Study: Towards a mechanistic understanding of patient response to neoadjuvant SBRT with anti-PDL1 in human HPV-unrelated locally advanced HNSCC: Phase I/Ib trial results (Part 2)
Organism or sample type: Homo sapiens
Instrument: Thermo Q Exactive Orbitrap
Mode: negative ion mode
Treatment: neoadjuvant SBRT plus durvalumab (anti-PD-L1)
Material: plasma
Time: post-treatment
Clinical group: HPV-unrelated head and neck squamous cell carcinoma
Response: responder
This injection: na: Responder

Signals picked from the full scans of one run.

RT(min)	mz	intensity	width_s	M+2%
0.57	310.953	5.6e4	2	-
0.57	879.937	1.7e5	1	-
0.57	229.454	1.6e5	2	-
0.57	303.952	1.5e5	3	-
0.57	289.936	1.4e5	3	-
0.57	145.941	1.3e5	2	-
0.57	878.937	1.2e5	2	-
0.57	687.911	1.0e5	2	-
0.57	252.946	9.6e4	2	-
0.57	653.974	8.7e4	3	-
0.57	97.003	7.6e4	1	-
0.57	685.907	6.6e4	1	-
0.57	488.868	5.6e4	2	-
0.57	421.997	5.5e4	2	-
0.58	247.937	1.8e5	2	-
0.58	296.937	1.0e5	3	-
0.58	158.959	1.8e5	4	-
0.58	184.954	1.7e5	3	-
0.58	88.953	1.3e5	3	-
0.58	683.905	1.2e5	2	-
0.58	132.959	5.5e4	2	-
0.59	189.931	1.9e5	3	-
0.59	629.994	1.5e5	3	-
0.59	145.966	1.3e5	4	-
0.59	159.956	1.3e5	2	-
0.59	426.963	1.0e5	3	-
0.60	534.932	1.8e5	2	-
0.61	116.948	1.9e5	5	-
0.61	502.983	1.9e5	1	-
0.61	344.005	1.9e5	3	-
0.61	114.932	1.9e5	2	-
0.61	540.027	1.8e5	2	-
0.61	122.035	1.7e5	4	-
0.61	93.008	1.6e5	3	-
0.61	344.906	1.5e5	3	-
0.61	130.964	1.4e5	4	-
0.61	148.051	1.0e5	5	-
0.62	356.992	1.7e5	4	-
0.62	108.019	1.4e5	4	-
0.62	145.013	1.7e5	3	-
